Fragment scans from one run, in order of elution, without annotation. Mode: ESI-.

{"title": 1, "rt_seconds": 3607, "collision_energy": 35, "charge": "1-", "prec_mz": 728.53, "m_z": [253.21,267.12,268.16,281.18,282.34,295.31,460.33,464.26,478.20,479.16,659.10,660.26,661.21,667.15,668.19,680.66,709.47,710.25], "int": [0.06,1.00,0.14,0.54,0.08,0.08,0.06,0.04,0.25,0.05,0.63,0.23,0.09,0.13,0.08,0.06,0.10,0.19]}

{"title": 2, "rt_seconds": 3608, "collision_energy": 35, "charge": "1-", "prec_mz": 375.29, "m_z": [122.03,124.50,189.15,225.12,228.09,233.19,238.84,290.97,305.15,307.90,310.04,311.28,317.21,328.97,330.01,330.72,331.64,338.12,356.39,357.36,358.53,375.31], "int": [0.04,0.07,0.04,0.04,0.06,0.06,0.05,0.17,0.07,0.09,0.08,0.10,0.13,0.35,0.56,1.00,0.28,0.13,0.32,0.16,0.07,0.20]}

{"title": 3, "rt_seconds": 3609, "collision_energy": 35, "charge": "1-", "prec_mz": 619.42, "m_z": [239.07,289.85,325.15,341.43,347.83,353.38,355.07,363.09,391.35,400.76,416.16,445.13,447.26,463.06,464.85,474.25,484.00,484.87,528.88,530.15,533.31,540.19,549.68,550.87,551.81,552.83,557.13,558.19,572.06,573.18,574.05,575.84,593.03,597.85,601.32,610.95], "int": [0.07,0.08,0.12,0.06,0.05,0.09,0.06,0.06,0.13,0.06,0.10,0.21,0.17,0.07,0.05,0.14,0.12,0.05,0.17,0.07,0.11,0.09,0.26,1.00,0.33,0.06,0.07,0.07,0.14,0.59,0.36,0.13,0.06,0.05,0.05,0.20]}

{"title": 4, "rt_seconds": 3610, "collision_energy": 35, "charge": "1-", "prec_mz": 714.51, "m_z": [255.21,256.22,277.14,279.19,280.33,452.15,453.27,476.12,667.45,668.85,671.05], "int": [0.50,0.06,0.41,1.00,0.22,0.23,0.05,0.04,0.05,0.05,0.08]}

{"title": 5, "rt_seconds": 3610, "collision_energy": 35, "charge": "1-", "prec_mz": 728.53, "m_z": [267.18,268.19,281.19,282.17,295.26,478.29,590.58,591.89,592.62,659.11,660.19,661.19,667.08,668.25,681.71,709.94], "int": [1.00,0.12,0.50,0.08,0.05,0.11,0.05,0.04,0.06,0.55,0.21,0.06,0.09,0.09,0.08,0.26]}

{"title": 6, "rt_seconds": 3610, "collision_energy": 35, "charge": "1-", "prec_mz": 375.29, "m_z": [132.12,189.12,200.15,218.83,233.08,238.77,247.09,268.71,276.21,280.18,284.13,289.17,289.81,290.70,305.89,306.89,308.04,313.10,316.98,320.10,327.92,328.73,329.76,330.91,331.94,332.84,344.15,354.79,355.86,356.67,358.01,359.29,375.44], "int": [0.09,0.05,0.19,0.06,0.25,0.20,0.05,0.05,0.06,0.13,0.07,0.04,0.18,0.14,0.17,0.13,0.24,0.05,0.18,0.11,0.50,0.65,1.00,0.57,0.26,0.26,0.06,0.10,0.16,0.08,0.08,0.05,0.18]}

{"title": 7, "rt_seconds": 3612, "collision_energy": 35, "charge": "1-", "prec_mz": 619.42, "m_z": [269.09,284.76,369.77,391.13,412.13,415.54,417.10,423.40,432.22,435.14,437.90,448.47,457.09,465.04,465.73,466.69,482.15,483.13,483.74,505.89,508.64,549.28,550.53,551.39,552.02,559.37,572.11,573.23,573.87,574.78,587.70,589.96,599.33,600.14,601.59,602.63], "int": [0.10,0.10,0.10,0.25,0.11,0.11,0.14,0.08,0.09,0.10,0.30,0.10,0.09,0.13,0.28,0.18,0.26,0.26,0.19,0.12,0.10,0.26,1.00,0.83,0.21,0.12,0.37,0.43,0.63,0.10,0.17,0.18,0.63,0.21,0.37,0.18]}

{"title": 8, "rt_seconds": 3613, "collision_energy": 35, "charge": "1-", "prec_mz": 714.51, "m_z": [255.14,277.22,278.20,279.19,280.28,452.13,453.29,670.89], "int": [0.42,0.44,0.06,1.00,0.16,0.22,0.04,0.08]}

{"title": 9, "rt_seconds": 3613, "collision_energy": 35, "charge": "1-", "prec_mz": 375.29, "m_z": [162.83,186.16,232.00,238.63,248.29,290.95,306.96,312.33,313.49,316.89,318.74,327.34,328.81,329.60,330.74,331.79,332.85,338.15,345.54,352.84,355.03,358.12,375.29], "int": [0.09,0.05,0.10,0.04,0.07,0.14,0.26,0.05,0.09,0.08,0.07,0.07,0.26,0.19,1.00,0.40,0.12,0.08,0.07,0.05,0.08,0.07,0.21]}

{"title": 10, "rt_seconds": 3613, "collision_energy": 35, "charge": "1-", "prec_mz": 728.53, "m_z": [253.18,267.15,268.22,281.13,282.04,295.11,464.35,478.33,479.36,592.81,659.16,660.21,661.33,667.08,668.13,681.45,682.45,709.57,710.23], "int": [0.07,1.00,0.12,0.56,0.08,0.07,0.05,0.25,0.07,0.06,0.69,0.32,0.06,0.07,0.20,0.09,0.14,0.12,0.15]}

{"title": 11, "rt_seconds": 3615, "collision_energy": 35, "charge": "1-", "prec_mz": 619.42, "m_z": [255.20,272.82,281.02,309.08,310.33,322.98,353.18,356.28,358.23,376.73,381.10,397.57,403.45,430.90,435.24,447.21,462.97,464.03,464.74,482.72,483.40,487.48,540.81,549.70,551.04,551.76,552.56,571.88,573.02,573.98,574.85,578.91,599.41,600.15,601.04,602.14], "int": [0.16,0.07,0.11,0.20,0.16,0.07,0.19,0.11,0.10,0.08,0.12,0.20,0.07,0.18,0.08,0.32,0.24,0.23,0.12,0.35,0.33,0.07,0.06,0.18,0.69,0.64,0.06,0.44,0.75,1.00,0.07,0.12,0.13,0.25,0.33,0.37]}

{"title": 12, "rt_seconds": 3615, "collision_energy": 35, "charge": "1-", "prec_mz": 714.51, "m_z": [255.19,256.19,277.13,278.11,279.17,280.16,452.16,453.18,671.09], "int": [0.41,0.06,0.44,0.10,1.00,0.19,0.33,0.08,0.08]}

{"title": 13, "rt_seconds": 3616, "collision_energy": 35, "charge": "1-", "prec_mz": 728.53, "m_z": [267.20,268.17,281.27,282.13,295.19,478.20,553.17,592.27,659.18,660.28,661.20,667.29,668.10,681.71,709.51,710.13], "int": [1.00,0.08,0.48,0.10,0.10,0.10,0.04,0.05,0.48,0.24,0.12,0.04,0.11,0.05,0.16,0.16]}

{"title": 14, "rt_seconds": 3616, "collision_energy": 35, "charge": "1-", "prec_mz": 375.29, "m_z": [133.04,157.08,185.01,238.91,251.91,274.90,286.00,287.09,288.62,290.03,290.90,292.08,305.82,306.82,315.88,316.67,327.22,328.64,329.80,330.79,331.84,332.71,342.96,354.93,356.24,357.14,357.97,361.27,373.33,375.37], "int": [0.05,0.05,0.09,0.05,0.11,0.07,0.09,0.04,0.04,0.06,0.20,0.07,0.14,0.24,0.06,0.10,0.04,0.39,0.85,1.00,0.14,0.18,0.04,0.12,0.12,0.17,0.06,0.08,0.06,0.23]}

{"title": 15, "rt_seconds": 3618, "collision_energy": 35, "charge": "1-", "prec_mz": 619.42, "m_z": [272.07,285.04,307.04,328.06,363.08,391.38,408.68,434.19,440.81,445.40,448.29,452.05,463.97,465.87,481.82,483.29,523.98,529.95,541.18,544.88,549.74,550.62,551.48,556.37,560.99,562.24,562.92,571.24,572.09,573.48,574.88,581.51,583.20,594.93,595.84,601.09], "int": [0.09,0.06,0.18,0.11,0.10,0.09,0.12,0.07,0.12,0.26,0.09,0.10,0.18,0.13,0.10,0.16,0.10,0.08,0.19,0.09,0.07,0.23,0.69,0.06,0.27,0.16,0.08,0.11,0.30,1.00,0.50,0.07,0.06,0.12,0.08,0.06]}

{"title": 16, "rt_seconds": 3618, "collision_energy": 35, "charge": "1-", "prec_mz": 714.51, "m_z": [255.19,256.31,277.13,278.17,279.21,280.24,452.09,453.20,459.17,670.91], "int": [0.41,0.08,0.46,0.10,1.00,0.16,0.23,0.07,0.05,0.07]}

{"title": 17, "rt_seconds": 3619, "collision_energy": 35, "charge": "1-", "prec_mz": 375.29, "m_z": [124.05,171.09,213.01,242.80,255.86,286.74,288.31,289.86,291.04,295.00,300.93,303.09,304.04,306.36,306.98,307.90,315.69,318.03,328.71,329.81,330.79,331.70,332.73,355.01,356.10,357.34,358.22,359.55,375.28], "int": [0.06,0.09,0.09,0.08,0.06,0.05,0.05,0.08,0.11,0.07,0.05,0.09,0.06,0.10,0.10,0.10,0.09,0.05,0.59,0.82,1.00,0.41,0.25,0.11,0.18,0.11,0.04,0.06,0.52]}

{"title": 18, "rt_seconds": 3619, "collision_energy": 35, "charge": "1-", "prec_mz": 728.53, "m_z": [253.17,267.17,268.14,281.30,282.32,295.27,478.21,479.10,659.16,660.19,661.29,668.06,680.71,681.77,709.53,710.15], "int": [0.05,1.00,0.11,0.54,0.07,0.08,0.19,0.04,0.53,0.21,0.04,0.16,0.07,0.07,0.17,0.11]}

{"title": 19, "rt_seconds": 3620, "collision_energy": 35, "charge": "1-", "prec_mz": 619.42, "m_z": [225.81,226.67,307.21,347.62,355.04,379.10,416.12,438.63,442.31,460.00,461.47,462.96,464.00,481.33,482.48,490.74,528.99,530.87,532.30,534.63,538.62,549.62,551.05,551.91,558.16,560.73,572.02,572.67,573.78,574.50,575.16,597.87,599.06,603.67,608.22,617.23], "int": [0.18,0.11,0.09,0.15,0.11,0.21,0.10,0.14,0.14,0.20,0.09,0.14,0.14,0.09,0.16,0.11,0.08,0.10,0.10,0.10,0.09,0.17,0.41,0.77,0.14,0.36,0.29,0.37,1.00,0.32,0.12,0.14,0.31,0.20,0.15,0.10]}

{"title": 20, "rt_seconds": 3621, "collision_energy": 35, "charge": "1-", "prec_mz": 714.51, "m_z": [255.15,256.29,277.10,278.18,279.19,280.26,452.26,453.15,459.61,476.21], "int": [0.45,0.06,0.41,0.09,1.00,0.16,0.29,0.04,0.04,0.04]}

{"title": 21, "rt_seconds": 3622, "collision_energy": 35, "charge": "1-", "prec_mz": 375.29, "m_z": [118.95,120.96,157.10,170.02,200.22,201.65,206.00,238.17,239.07,247.11,279.73,286.80,290.98,296.03,303.00,305.96,307.01,307.65,308.95,309.96,310.92,316.21,317.23,318.05,328.81,330.12,330.92,331.92,337.29,357.56,359.23,361.65,372.15,375.21], "int": [0.07,0.07,0.09,0.15,0.20,0.11,0.05,0.06,0.05,0.08,0.09,0.12,0.17,0.06,0.06,0.22,0.24,0.09,0.09,0.05,0.05,0.10,0.12,0.09,0.45,0.59,1.00,0.12,0.05,0.16,0.16,0.05,0.08,0.11]}

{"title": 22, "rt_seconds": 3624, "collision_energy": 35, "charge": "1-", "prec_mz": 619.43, "m_z": [184.99,219.13,243.53,280.38,307.33,309.01,335.09,338.30,361.09,369.88,427.06,440.81,444.89,447.26,459.44,463.23,464.08,482.73,483.90,492.19,497.11,529.08,534.19,551.07,552.07,554.03,556.13,562.88,572.37,573.51,574.13,576.25,578.51,599.22,600.42,601.94], "int": [0.11,0.17,0.12,0.09,0.18,0.12,0.10,0.16,0.08,0.08,0.11,0.07,0.11,0.14,0.27,0.25,0.12,0.79,0.42,0.16,0.16,0.11,0.13,0.82,0.27,0.11,0.12,0.21,0.71,1.00,0.44,0.37,0.11,0.37,0.34,0.28]}

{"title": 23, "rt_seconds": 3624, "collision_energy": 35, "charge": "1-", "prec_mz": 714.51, "m_z": [255.18,256.25,277.16,278.29,279.22,280.24,452.22,667.93,671.03], "int": [0.40,0.05,0.40,0.08,1.00,0.13,0.22,0.05,0.07]}

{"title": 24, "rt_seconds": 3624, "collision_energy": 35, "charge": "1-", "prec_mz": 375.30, "m_z": [136.07,188.79,203.70,211.10,217.06,233.11,238.79,239.86,276.01,280.86,288.88,290.92,302.18,305.12,305.86,306.75,307.80,309.93,311.30,313.25,318.86,320.04,326.30,328.93,329.78,330.71,331.74,332.59,354.95,355.94,358.22,373.63,375.24], "int": [0.07,0.06,0.06,0.04,0.07,0.17,0.10,0.10,0.06,0.07,0.06,0.29,0.08,0.06,0.35,0.25,0.20,0.05,0.08,0.10,0.04,0.06,0.13,0.74,0.55,1.00,0.22,0.09,0.20,0.05,0.06,0.06,0.50]}

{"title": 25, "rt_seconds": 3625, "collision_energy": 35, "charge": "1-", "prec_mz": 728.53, "m_z": [267.24,268.24,281.27,282.30,295.31,464.25,478.18,479.23,592.73,659.14,660.23,661.32,667.18,668.16,680.48,709.31,710.09], "int": [1.00,0.09,0.42,0.05,0.04,0.04,0.20,0.04,0.05,0.51,0.20,0.08,0.06,0.10,0.07,0.10,0.23]}

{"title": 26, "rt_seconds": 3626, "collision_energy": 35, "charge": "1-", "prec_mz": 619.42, "m_z": [203.05,243.97,247.09,268.83,307.16,314.23,352.97,354.96,376.89,391.42,432.14,445.08,446.29,447.31,460.37,463.31,464.85,471.60,483.46,534.31,541.37,542.24,549.85,550.85,552.07,560.03,571.03,572.13,572.97,574.01,574.92,599.42,601.45,605.02,610.49,617.50], "int": [0.09,0.10,0.12,0.10,0.11,0.16,0.18,0.29,0.11,0.15,0.08,0.15,0.17,0.12,0.15,0.08,0.23,0.09,0.13,0.07,0.09,0.08,0.39,0.42,0.32,0.09,0.24,0.09,0.23,1.00,0.27,0.15,0.41,0.08,0.18,0.14]}

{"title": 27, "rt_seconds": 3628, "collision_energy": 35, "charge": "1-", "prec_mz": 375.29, "m_z": [144.85,155.07,200.98,211.06,221.03,221.84,269.93,290.91,293.03,302.28,305.68,306.96,307.67,308.88,310.16,328.83,329.96,330.75,331.82,332.91,338.72,345.94,355.80,357.45,359.32,360.10,372.16,375.34], "int": [0.06,0.05,0.06,0.04,0.06,0.05,0.08,0.09,0.07,0.09,0.11,0.09,0.08,0.05,0.11,0.47,0.52,1.00,0.28,0.10,0.10,0.06,0.04,0.12,0.04,0.07,0.05,0.18]}

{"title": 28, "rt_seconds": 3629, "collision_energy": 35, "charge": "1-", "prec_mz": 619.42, "m_z": [203.13,281.31,294.08,307.15,309.18,398.15,400.03,406.15,426.81,431.17,442.03,461.16,462.94,464.57,476.71,481.86,482.71,483.75,505.81,506.42,513.25,517.12,527.52,529.88,534.47,537.21,549.32,550.60,551.54,552.49,553.47,560.68,570.94,572.67,573.91,601.15], "int": [0.13,0.10,0.09,0.08,0.09,0.08,0.11,0.08,0.08,0.08,0.13,0.09,0.36,0.09,0.18,0.22,0.27,0.10,0.14,0.19,0.11,0.08,0.09,0.18,0.21,0.14,0.17,0.70,0.60,0.17,0.33,0.20,0.13,0.56,1.00,0.32]}

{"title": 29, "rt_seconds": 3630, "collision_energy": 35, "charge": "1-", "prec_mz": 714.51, "m_z": [255.24,256.28,277.14,278.15,279.15,280.29,452.28,453.13], "int": [0.37,0.07,0.35,0.07,1.00,0.12,0.21,0.04]}

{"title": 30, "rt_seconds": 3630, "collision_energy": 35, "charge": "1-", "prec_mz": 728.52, "m_z": [253.25,267.18,268.30,281.30,282.32,295.30,464.14,478.09,592.50,659.14,660.20,661.20,666.87,668.11,681.25,709.09,710.11], "int": [0.06,1.00,0.21,0.63,0.14,0.16,0.05,0.21,0.06,0.58,0.26,0.06,0.06,0.16,0.07,0.07,0.29]}

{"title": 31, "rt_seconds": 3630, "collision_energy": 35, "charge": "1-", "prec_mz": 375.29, "m_z": [232.68,237.75,247.91,267.81,284.92,290.32,290.98,305.98,306.92,314.10,316.78,328.85,330.14,330.90,331.86,332.95,340.82,356.42,357.03,357.96,358.98,360.27,375.40], "int": [0.11,0.05,0.06,0.05,0.11,0.04,0.15,0.06,0.06,0.05,0.21,0.26,0.19,1.00,0.21,0.18,0.08,0.10,0.06,0.04,0.18,0.08,0.11]}

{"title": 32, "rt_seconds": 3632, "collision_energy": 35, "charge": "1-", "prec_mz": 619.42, "m_z": [246.98,309.32,353.94,371.09,372.05,373.54,396.25,416.98,418.67,445.10,462.90,464.05,465.87,472.55,481.65,483.25,484.11,503.98,515.03,529.25,530.13,536.14,550.41,551.52,552.53,556.69,558.75,561.82,572.62,573.74,574.76,575.86,578.71,587.57,601.09,601.88], "int": [0.19,0.15,0.13,0.26,0.17,0.24,0.16,0.19,0.17,0.31,0.18,0.15,0.11,0.13,0.15,0.51,0.26,0.18,0.16,0.36,0.14,0.13,0.29,1.00,0.48,0.17,0.25,0.12,0.85,0.94,0.17,0.33,0.36,0.49,0.68,0.33]}

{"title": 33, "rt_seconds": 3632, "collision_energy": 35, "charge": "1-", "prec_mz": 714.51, "m_z": [255.30,256.25,277.22,279.20,280.27,452.21,671.14], "int": [0.38,0.04,0.36,1.00,0.15,0.25,0.09]}

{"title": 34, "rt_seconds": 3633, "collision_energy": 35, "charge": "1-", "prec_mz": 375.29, "m_z": [218.97,226.97,232.26,246.93,248.99,255.94,269.73,284.27,290.58,307.05,308.95,310.13,311.41,314.88,316.50,328.64,329.75,330.74,331.87,332.66,345.36,347.06,351.68,356.14,357.45,375.52], "int": [0.06,0.04,0.11,0.06,0.06,0.09,0.10,0.07,0.10,0.16,0.07,0.05,0.06,0.10,0.08,0.34,0.39,1.00,0.56,0.20,0.07,0.07,0.13,0.19,0.28,0.15]}

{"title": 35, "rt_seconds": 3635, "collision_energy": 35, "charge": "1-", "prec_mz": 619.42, "m_z": [269.11,288.88,290.04,290.97,293.98,308.96,355.99,374.67,375.77,377.41,397.02,409.45,461.29,463.14,464.50,483.64,505.44,530.32,532.68,533.40,541.11,549.67,550.85,551.63,552.58,554.41,560.74,565.07,571.34,572.21,573.11,573.88,574.97,599.96,601.01,613.45], "int": [0.06,0.20,0.14,0.13,0.05,0.05,0.12,0.09,0.07,0.05,0.09,0.06,0.29,0.22,0.20,0.31,0.06,0.06,0.06,0.05,0.08,0.09,0.53,0.59,0.20,0.12,0.06,0.06,0.17,0.06,0.25,1.00,0.18,0.13,0.29,0.07]}

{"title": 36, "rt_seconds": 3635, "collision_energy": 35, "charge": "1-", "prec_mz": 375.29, "m_z": [205.88,223.00,232.57,237.88,238.81,240.92,259.16,263.26,288.28,288.90,290.98,303.11,305.83,306.90,327.30,328.68,329.71,330.69,331.74,356.61,359.14,375.25], "int": [0.04,0.05,0.07,0.05,0.05,0.05,0.04,0.04,0.06,0.04,0.14,0.10,0.09,0.11,0.09,0.71,0.57,1.00,0.33,0.28,0.06,0.35]}

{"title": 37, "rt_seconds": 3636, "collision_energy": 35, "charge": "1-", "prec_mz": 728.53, "m_z": [252.98,267.15,268.26,281.16,282.25,295.33,464.38,478.19,591.81,659.10,660.28,667.39,668.16,681.69,709.19,709.95], "int": [0.06,1.00,0.12,0.47,0.07,0.11,0.04,0.14,0.05,0.56,0.26,0.10,0.09,0.04,0.11,0.12]}

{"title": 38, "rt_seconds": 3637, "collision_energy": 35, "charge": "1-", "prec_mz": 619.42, "m_z": [201.35,286.95,350.17,366.12,390.87,441.74,447.08,465.06,465.98,466.81,469.79,479.25,481.75,482.64,483.97,503.02,505.94,520.53,528.13,530.19,534.44,538.84,541.62,549.93,550.99,552.06,562.36,572.71,573.41,574.16,575.65,599.23,601.13,602.02,604.96,617.41], "int": [0.12,0.15,0.12,0.23,0.15,0.11,0.17,0.25,0.14,0.13,0.17,0.13,0.11,0.14,0.30,0.11,0.13,0.21,0.13,0.17,0.10,0.13,0.19,0.14,0.99,0.52,0.18,0.44,1.00,0.43,0.32,0.15,0.18,0.14,0.11,0.14]}

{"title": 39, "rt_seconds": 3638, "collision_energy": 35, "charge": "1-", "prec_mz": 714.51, "m_z": [255.23,256.35,277.16,278.35,279.21,280.30,452.18,668.11], "int": [0.38,0.06,0.39,0.11,1.00,0.13,0.18,0.05]}

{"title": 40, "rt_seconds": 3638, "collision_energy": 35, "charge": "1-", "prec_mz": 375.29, "m_z": [188.84,215.88,218.85,246.85,273.90,288.96,289.98,290.76,291.96,306.91,309.81,314.86,316.88,328.82,329.77,330.76,331.72,332.64,347.29,355.12,356.99,358.06,359.11,359.73,372.36,373.33], "int": [0.06,0.04,0.06,0.10,0.04,0.13,0.29,0.06,0.11,0.30,0.12,0.08,0.20,0.45,0.29,1.00,0.23,0.09,0.05,0.11,0.08,0.09,0.29,0.04,0.10,0.08]}
